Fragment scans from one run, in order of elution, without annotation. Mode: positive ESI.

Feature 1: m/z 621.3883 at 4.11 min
strong (>30%):
287.0558, 618.1163, 177.1083, 365.1944, 619.1445, 517.1978, 267.1619, 441.1211, 549.5362, 321.1933, 380.2332, 366.2103, 333.0943, 443.0623, 575.3228, 346.2571, 283.1717, 298.2044, 462.1855, 501.1634, 590.1214, 257.1877, 191.1122, 304.1406, 257.1209, 293.1852, 418.0704, 558.1761, 498.2337, 265.0543, 603.2297, 361.0224, 477.3127, 420.1444, 235.0192

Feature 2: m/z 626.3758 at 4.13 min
strong (>30%):
317.0642
medium (5-30%):
177.0561, 626.3825, 287.0571, 328.2082, 624.3587, 288.0583, 318.0647, 511.2788, 222.1086, 188.1019, 259.1469, 624.2831, 409.1947, 487.5926, 595.4869, 198.0359, 301.0453, 312.0736, 452.1755, 379.1661, 393.2703, 475.2242, 558.3020, 565.1014, 312.2029, 344.0494, 460.1240, 214.0849, 213.1061, 360.7160, 450.3140, 421.1104, 349.1797, 383.1774, 202.0527

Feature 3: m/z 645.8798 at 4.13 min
strong (>30%):
303.1440, 221.1343, 643.3799, 261.1227, 188.1087, 567.2999, 317.0712, 517.1295, 289.1692, 318.0954, 227.1251, 329.0735, 558.0787, 489.2776, 522.1534, 644.3226, 351.6995, 321.1709, 477.1709, 289.0815, 309.1863, 177.1151, 626.2272, 627.3741, 326.1792, 644.2428, 203.1526

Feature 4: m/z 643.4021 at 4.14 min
strong (>30%):
221.1345, 479.0989, 199.1201, 177.1166, 641.3354, 481.1308, 390.1447, 283.1757, 378.2256, 414.2521, 355.0828, 329.0227, 641.3857, 319.2099, 640.3544, 199.0719, 371.0883, 612.2379, 624.3640, 243.1227, 290.0678, 484.1541, 499.1331, 617.6495, 456.1155, 317.0720, 222.1012, 229.1431, 319.0531, 550.0408, 614.1970, 444.1593, 178.0876, 614.2680

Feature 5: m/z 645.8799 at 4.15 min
strong (>30%):
487.3395, 337.1976, 642.3392, 221.1363, 232.1205, 474.2504, 313.1026, 340.2086, 320.1078, 571.2553, 612.1873, 371.1255, 308.0443, 411.1108, 547.0487, 593.1192, 446.0954, 569.1489, 226.0774, 307.1968, 287.0480, 303.0776, 563.2499, 204.0677, 631.1560, 435.2133, 449.3053, 546.6234, 575.3165, 423.1046, 487.3877, 182.1298, 312.2004, 414.2135, 423.3317, 443.2050

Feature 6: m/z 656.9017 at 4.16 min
strong (>30%):
347.0707, 312.1915, 177.1123, 389.1812, 221.1394, 184.0721, 265.1590, 485.2815, 329.0732
medium (5-30%):
449.1438, 317.0530, 655.2377, 582.2166, 350.1947, 371.2230, 230.1084, 405.6982, 257.1776, 639.3662, 654.3467, 655.3639, 619.1810, 630.3523, 411.0717, 574.2864, 557.6675, 213.0893, 416.2303, 199.1186, 636.8317, 297.0422, 454.1748, 375.1992, 310.1590, 362.1628, 257.1624

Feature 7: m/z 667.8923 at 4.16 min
strong (>30%):
221.1402, 177.1096, 312.2025, 188.0986, 265.1638, 382.0761, 441.1654, 413.2362, 463.2356, 459.5620, 285.0987, 538.1343, 387.1859, 455.2618, 600.2435, 304.0771, 508.1447, 504.2353, 639.3002, 547.3369
medium (5-30%):
421.2474, 179.1273, 313.0986, 430.2201, 347.1835, 570.0658, 580.1686, 404.2148

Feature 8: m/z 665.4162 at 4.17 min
strong (>30%):
312.2003, 221.1367, 199.1231, 177.1100, 663.3658, 325.1601, 387.0290, 166.0887, 324.1712
medium (5-30%):
570.2857, 636.3526, 321.2025, 507.2682, 523.2681, 283.1744, 321.1387, 439.1828, 403.1998, 327.1942, 524.0829, 437.2453, 558.2112, 323.2482, 451.1965, 389.1424, 458.0123, 538.0815, 587.4162, 603.1307, 586.1003, 298.1487, 468.5307, 601.3054

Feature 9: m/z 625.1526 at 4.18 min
strong (>30%):
317.0641, 622.0234
medium (5-30%):
287.0500, 291.0808, 318.0699, 376.6922, 177.0644, 394.7140, 310.1794, 262.0939, 453.6910, 476.2802, 333.2251, 351.0706, 323.1799, 497.0192, 300.1270, 249.1564, 376.2401, 357.1718, 246.1352, 414.0678, 622.3114, 353.0681, 342.1311, 400.2007, 419.0889, 607.2905, 206.0443, 363.0816, 184.0820, 470.1001, 573.3716, 608.3806, 277.0874, 554.2097

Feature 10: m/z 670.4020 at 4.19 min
strong (>30%):
668.3751, 324.1817, 285.1847, 229.0453, 178.1278, 518.7292, 191.0668, 303.0939, 199.1212, 441.1169, 635.4052, 549.1837, 238.1491, 219.1709, 295.0658, 668.2698, 413.2371, 380.0486, 386.1090, 269.0800, 509.0932, 667.8804, 287.0646, 375.1976, 205.0574, 389.2088, 273.1777, 372.0934, 253.0570, 306.1383, 471.2667, 275.2148, 399.2459, 403.1952, 404.2371, 187.0146

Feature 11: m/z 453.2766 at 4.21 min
strong (>30%):
451.2482, 450.2955, 451.2996, 451.3216, 349.1764, 451.1858, 434.2307, 263.0979, 403.2200, 309.1709, 277.1071, 267.1695, 178.0863, 322.0777, 230.1233, 245.0781, 258.0943, 185.1506, 322.1759, 435.3057, 383.0630, 278.1589, 355.2206, 171.1169, 201.0920, 283.0501, 393.2177, 287.1643, 433.0993, 191.1414, 319.1664, 399.2081, 381.1059, 209.0602, 293.0708, 417.2666

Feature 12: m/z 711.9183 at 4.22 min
strong (>30%):
177.1156, 309.1927, 625.7809, 710.3958, 708.8752, 175.1096, 353.2269, 408.1561, 287.0562, 173.1296, 388.0667, 507.2098, 502.1249, 365.1535, 601.1313, 205.1248, 352.1129, 431.2336, 709.4171, 379.1182, 426.3404, 672.3147, 411.2801, 247.0928, 364.9995, 231.0876, 463.2475, 533.2454, 606.1077, 301.1189, 421.1496

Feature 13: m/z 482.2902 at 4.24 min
strong (>30%):
479.2718, 482.2844, 437.2321, 233.1317, 359.1838, 421.2394, 320.1312, 265.1601, 323.2335, 328.1951, 405.2201, 177.1330, 433.1648, 195.1172, 357.2137, 399.2917, 252.0828, 177.1104, 181.0987, 349.1969, 319.2037, 423.9050, 435.2270, 400.0694, 465.2255, 254.0940, 321.2351, 248.0899

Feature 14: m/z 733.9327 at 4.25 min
strong (>30%):
188.1035, 166.0922, 221.1347, 474.2629, 379.1133, 210.1126, 203.1870, 588.7168, 662.6326, 679.2983, 731.2200, 372.2481, 437.2422, 711.8846, 698.3339, 391.0885, 450.0828, 607.1683, 522.2031, 305.1006, 343.0786, 382.1587, 428.1010, 484.2649, 661.3113, 345.2401, 482.6703, 318.1621, 446.1119, 585.0526, 714.3163, 545.1082, 490.2319, 365.1696, 700.2572, 380.1393

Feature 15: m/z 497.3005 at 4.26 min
strong (>30%):
348.0793, 494.2106, 437.2260, 479.2514, 352.1638, 302.1356, 327.2026, 481.2617, 407.2402, 231.1724, 245.1486, 345.1721, 469.2499, 478.2285, 222.1101, 279.1551, 453.2959, 368.9674, 349.0763, 314.2271, 381.2031, 291.0378, 339.1382, 258.1429, 191.0867

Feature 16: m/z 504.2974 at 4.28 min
strong (>30%):
345.0948, 470.3200, 245.0781
medium (5-30%):
233.1551, 467.3099, 251.1637, 363.2004, 253.1942, 319.2274, 205.1551, 231.1338, 469.2838, 501.2831, 443.2794, 487.2822, 197.1331, 459.2370, 255.0968, 352.1668, 419.2215, 405.3109, 291.2119, 205.0068, 206.1704, 458.3087, 502.3440, 203.1453, 504.2904, 188.0986, 487.2228, 188.1476, 472.2057, 222.1381, 217.0975, 282.1846, 183.0908

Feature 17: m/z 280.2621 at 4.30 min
strong (>30%):
280.2624
medium (5-30%):
210.2208, 219.1402, 203.0989, 225.0769, 219.0999, 210.0673, 188.0583, 220.0581, 243.0733, 214.1051, 252.9919, 179.0862, 180.0261, 221.1058, 254.1333, 189.1226, 229.1398, 205.0901, 221.0415, 190.0728, 205.1237, 189.0318, 218.0391, 239.1914, 198.0887
weak (<5%):
203.8657, 245.9447, 218.0839, 230.0815, 232.1706, 233.0576, 189.1625, 251.1433, 254.0992

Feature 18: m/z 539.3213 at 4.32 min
strong (>30%):
537.3039, 351.2503, 392.1862, 305.2131, 375.1866, 490.2513, 285.1033, 189.1339, 421.2642, 229.1421, 539.3202, 251.1577, 324.1096, 415.7540, 294.1154, 487.2705, 296.1603, 374.1773, 287.1168, 501.2816, 393.3136, 515.2693

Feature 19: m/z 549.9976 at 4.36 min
strong (>30%):
487.2944, 548.2764, 547.3143, 547.3599, 547.2881, 507.2885, 548.3709, 512.3489, 516.3134, 488.3103, 236.1468, 287.1305, 347.2219, 390.2453, 423.2489, 392.1994, 231.1348, 505.2880, 469.1974, 515.2468, 479.2810, 184.0757, 412.1813, 532.3592, 511.2669, 450.2652, 239.1784, 529.2834, 531.3675, 494.3402, 369.1495, 291.1121, 529.1689, 216.1185, 519.2851

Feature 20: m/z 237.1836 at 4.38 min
strong (>30%):
219.1723, 189.1248, 220.1782, 204.1487
medium (5-30%):
219.0966, 167.9921, 235.1327, 169.9873, 181.0833, 176.1220, 219.0536, 174.0670, 190.1392, 217.0854, 177.1232, 205.0087

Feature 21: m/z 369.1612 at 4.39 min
strong (>30%):
270.0569
medium (5-30%):
218.1542, 288.0691, 252.0481, 271.0588, 242.0580, 224.0511, 225.0883, 272.0565, 214.0653
weak (<5%):
222.1081, 219.1585, 243.0650, 237.0779, 369.1651, 187.1078, 241.1277, 225.0527, 279.1090, 209.1497, 253.0484, 229.1386, 287.1885, 187.0449, 303.1250

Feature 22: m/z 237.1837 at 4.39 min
strong (>30%):
219.1730, 189.1263, 220.1762, 167.9910
medium (5-30%):
204.1479, 235.1296, 219.0962, 193.0393, 220.0999, 176.1425, 219.2111, 201.1767, 169.9969, 168.1587, 190.1347, 229.0719, 167.9510, 202.0872, 179.0493, 235.2161, 221.1059, 175.1056, 215.0639
weak (<5%):
207.0511

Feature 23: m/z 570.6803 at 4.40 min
strong (>30%):
568.3418, 550.3341, 184.0752, 371.1608, 407.0681, 482.2652, 474.9856, 526.3180, 361.2036, 222.0351, 380.2661, 506.3117, 369.1725, 351.0566, 434.6827, 373.1748, 424.3058, 432.1830, 381.1558, 439.3104, 371.6938, 435.2190, 532.2700, 354.1675, 464.2510, 557.7748, 219.1372, 328.1992, 237.1171, 478.2104, 512.2383, 375.1885, 379.2361, 536.2360, 210.0800, 215.1014

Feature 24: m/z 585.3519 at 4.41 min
strong (>30%):
184.0725, 469.3255, 451.3176, 412.2075
medium (5-30%):
405.3044, 423.3242, 277.1753, 438.2374, 470.3293, 249.1501, 585.3479, 187.1479, 387.3011, 201.1620, 583.3116, 452.3264, 221.1366, 219.1257, 407.3282, 340.1266, 219.1728, 466.2504, 205.1551, 535.3084, 420.2293, 406.3285, 218.1236, 433.3033, 534.3208, 215.1453, 408.3267, 566.3365, 385.1209, 302.1824, 189.1594, 199.1501

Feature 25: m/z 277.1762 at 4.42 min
strong (>30%):
277.1769
medium (5-30%):
245.1527, 166.0738, 187.1130, 176.0717, 251.1826, 225.0386, 183.1098, 207.1330, 219.0380, 243.1340, 215.1372, 213.0669, 190.0448, 262.0399, 173.1154

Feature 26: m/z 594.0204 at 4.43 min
strong (>30%):
287.0536
medium (5-30%):
288.0616, 592.3575, 591.2349, 482.1958, 379.2102, 280.0735, 423.1890, 556.7737, 453.1335, 361.2333, 203.1837
weak (<5%):
200.0333, 499.0828, 487.2182, 315.1768, 437.7037, 298.1411, 562.0131, 251.1744, 292.1190, 569.2743, 393.1611, 521.3374, 582.1694, 418.2391, 498.0581, 575.2597, 311.1931, 393.2162, 281.1341, 221.1415, 545.2961, 191.0690, 353.1107, 223.0982

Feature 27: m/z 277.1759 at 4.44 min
strong (>30%):
277.1736
medium (5-30%):
177.0497, 211.0266, 231.0797, 200.0847, 228.9440, 233.1549, 181.0641, 197.1320, 251.1203, 275.1992, 202.1024, 203.0782, 196.1092, 218.0699, 255.0884, 275.0046, 275.0456, 216.0788, 233.0534, 246.1427, 253.0731, 233.1289, 201.0072, 216.0240, 209.1154

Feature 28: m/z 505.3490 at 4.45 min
strong (>30%):
201.1618, 205.1567, 199.1472, 189.1597, 187.1453, 217.1558, 405.3109
medium (5-30%):
423.3200, 185.1317, 219.1731, 503.3418, 189.1254, 451.3195, 200.1557, 485.3276, 407.3276, 229.1572, 215.1800, 206.1578, 213.1643, 191.1449, 271.2012, 175.1490, 233.1577, 433.3036, 486.3185, 178.1634, 203.1413, 259.1628, 232.0928, 452.3177, 440.3257, 203.1749, 188.1530, 395.3216, 177.1593

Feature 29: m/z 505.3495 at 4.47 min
strong (>30%):
205.1560, 189.1646, 187.1446, 201.1629
medium (5-30%):
199.1468, 202.1663, 217.1587, 451.3158, 423.3231, 369.2748, 215.1730, 185.1344, 175.1434, 211.1481, 203.1804, 405.2776, 311.2272, 405.3233, 379.2582, 207.1725, 221.1549, 223.1703, 189.1251, 503.3256, 439.3254, 217.1948, 213.1673, 371.2384, 215.1432, 233.1513, 263.1595, 261.1437, 231.1730, 301.2127, 503.2538, 183.1174

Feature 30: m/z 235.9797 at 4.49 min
strong (>30%):
234.1108, 220.0689, 189.1290, 216.0934, 217.0513, 168.1001, 181.9740, 227.0527, 219.1001, 171.0873
medium (5-30%):
167.9911

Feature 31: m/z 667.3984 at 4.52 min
strong (>30%):
503.3462, 667.3893, 518.1629, 221.1338, 665.4028, 665.3615, 309.1892, 498.1091, 181.9722, 325.1471, 587.2856, 468.3225, 623.3619, 235.1750, 483.2998, 210.1147, 287.0524, 199.1255, 251.1643, 301.0642, 649.3408, 505.7840, 395.2532, 647.2993, 615.3666, 664.3997, 317.0691, 439.3299, 269.1237, 379.2042, 267.1950, 493.1129, 319.1299, 309.1184, 497.1839, 310.2021

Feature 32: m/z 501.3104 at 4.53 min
strong (>30%):
201.1634, 451.3193, 467.3245, 465.2971, 205.1548, 409.3073, 499.2520, 455.3128, 217.1596, 258.1529, 408.2955, 437.3108, 257.1234, 203.0968, 311.1006, 311.1351, 265.1592, 231.1653, 439.3156, 307.2018, 311.1567, 251.1375, 291.1523, 483.2577, 331.1775, 344.1285, 423.2570, 347.2041, 269.1824, 275.1790, 498.3454, 463.2099, 453.3429, 437.2711, 255.1346, 283.1984

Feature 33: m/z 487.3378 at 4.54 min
strong (>30%):
187.1441, 205.1570, 199.1481, 201.1637, 203.1753, 487.3354, 213.1635, 433.3107
medium (5-30%):
229.1601, 441.3389, 221.1531, 469.3153, 195.1185, 281.1844, 219.1770, 217.1572, 189.1624, 239.1722, 453.3206, 230.1629, 177.1587, 327.2246, 389.2818, 215.1849, 257.1334, 222.1564, 223.1658, 291.2140, 451.3107, 175.1469, 231.1381, 425.1515, 471.3044, 214.1672, 245.1562, 271.1661

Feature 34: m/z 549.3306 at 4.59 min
strong (>30%):
547.2751, 547.3567, 547.3319, 533.2670, 532.2285, 435.2327, 447.2925, 219.1004, 211.0693, 403.2556, 203.1378, 259.0859, 372.1966, 363.2332, 226.1775, 509.3271, 327.1671, 306.2133, 500.3124, 189.1312, 440.2939, 328.6661, 398.2314, 534.2688, 259.1717, 416.2424, 383.1247, 433.2708, 208.8551, 364.1731, 517.2515, 191.1060, 171.1217, 178.0616, 250.1425, 393.2068

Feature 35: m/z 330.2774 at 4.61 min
strong (>30%):
250.1209
medium (5-30%):
215.1441, 301.0284, 251.1261, 213.1597, 316.0541, 299.0054, 213.0712, 176.1111, 241.1260, 183.0626, 209.8758, 285.1239, 267.1689, 275.0553, 258.1320, 237.1061, 302.0478, 187.0089, 223.1099, 210.1418, 279.0442, 266.0981, 202.1127, 219.0799, 243.0507, 271.0876, 298.1176, 328.0771, 239.1784, 299.2356, 200.0963, 211.1207, 183.1178, 294.2334, 238.2038

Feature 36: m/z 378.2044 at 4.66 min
strong (>30%):
215.0846, 217.1019
medium (5-30%):
261.0894, 216.0881, 243.0771, 202.0780, 218.1060, 233.0982, 205.0992, 262.0938, 234.0982, 219.1037, 203.0996, 222.1171, 235.1083, 254.1705, 180.0848
weak (<5%):
208.0944, 310.7265, 244.0806, 217.1709, 241.1413, 181.0740, 250.0317, 231.0996, 263.0930, 185.1307, 351.7986, 239.0632, 294.1353, 299.2398, 224.0894, 376.2004, 203.0794, 210.1090, 266.1275

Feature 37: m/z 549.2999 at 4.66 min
strong (>30%):
549.2994
weak (<5%):
461.2827, 547.3459, 533.3333, 500.5135, 487.2916, 547.2897, 547.3137, 371.2096, 515.2983, 313.0965, 372.0857, 383.1699, 280.1014, 317.1656, 421.2982, 475.2648, 516.2424, 260.1392, 451.2827, 461.1358, 279.0730, 405.1835, 522.2393, 320.1349, 437.2199, 179.1098, 206.1257, 171.0832, 310.0244, 276.1730, 487.2307, 499.3095, 184.0725, 267.1664, 315.0829

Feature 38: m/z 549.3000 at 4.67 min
strong (>30%):
549.3010
medium (5-30%):
387.1982
weak (<5%):
303.1158, 406.2435, 531.2905, 461.2870, 335.1768, 405.1677, 369.1869, 388.1362, 395.2528, 171.1125, 379.2019, 516.2194, 324.2214, 507.3019, 379.2451, 293.0689, 298.0411, 308.0092, 312.0556, 395.1491, 236.0718, 387.2585, 407.2616, 239.0561, 276.2220, 503.2922, 283.1255, 378.0388, 521.2775, 546.3333, 279.1736, 435.2807, 452.2112, 497.1400

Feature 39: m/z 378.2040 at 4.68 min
strong (>30%):
215.0862, 217.0980, 181.1212
medium (5-30%):
261.0906, 218.1051, 222.1018, 243.0748, 206.1014, 202.0768, 216.0886, 286.0739, 223.0785, 260.1298, 266.1599, 197.1213, 182.0017, 233.0989, 307.1963, 328.1928, 312.0996, 231.0591, 376.2873, 196.1314, 178.0758, 262.1041, 193.0947, 206.1214, 284.0749, 208.1246, 309.1365, 174.0647, 345.2137, 236.1287, 311.0185, 360.2211, 169.1062

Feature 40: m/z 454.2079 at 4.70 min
strong (>30%):
217.1932, 235.2035, 328.2475, 253.2157
medium (5-30%):
179.1435, 329.2487, 218.1967, 236.2104, 254.2198, 223.1470, 193.1588, 452.3101, 193.1977, 379.2376, 287.1992, 254.0828, 282.2353, 399.1835, 253.0799, 237.1213, 195.1177, 275.1308, 251.1243, 346.6586, 421.2758, 201.0921, 215.1721, 310.2326, 184.0702
weak (<5%):
283.1543, 225.1867, 242.1211, 271.2195, 314.2094, 365.2073, 202.0869

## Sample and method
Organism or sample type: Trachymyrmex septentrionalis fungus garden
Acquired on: maXis
Study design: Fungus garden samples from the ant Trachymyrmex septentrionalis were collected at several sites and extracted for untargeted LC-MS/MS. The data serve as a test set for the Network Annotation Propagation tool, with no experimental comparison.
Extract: dichloromethane/methanol
Material: fungus garden
Method: C18 reversed phase, ESI, maXis Q-TOF
Project: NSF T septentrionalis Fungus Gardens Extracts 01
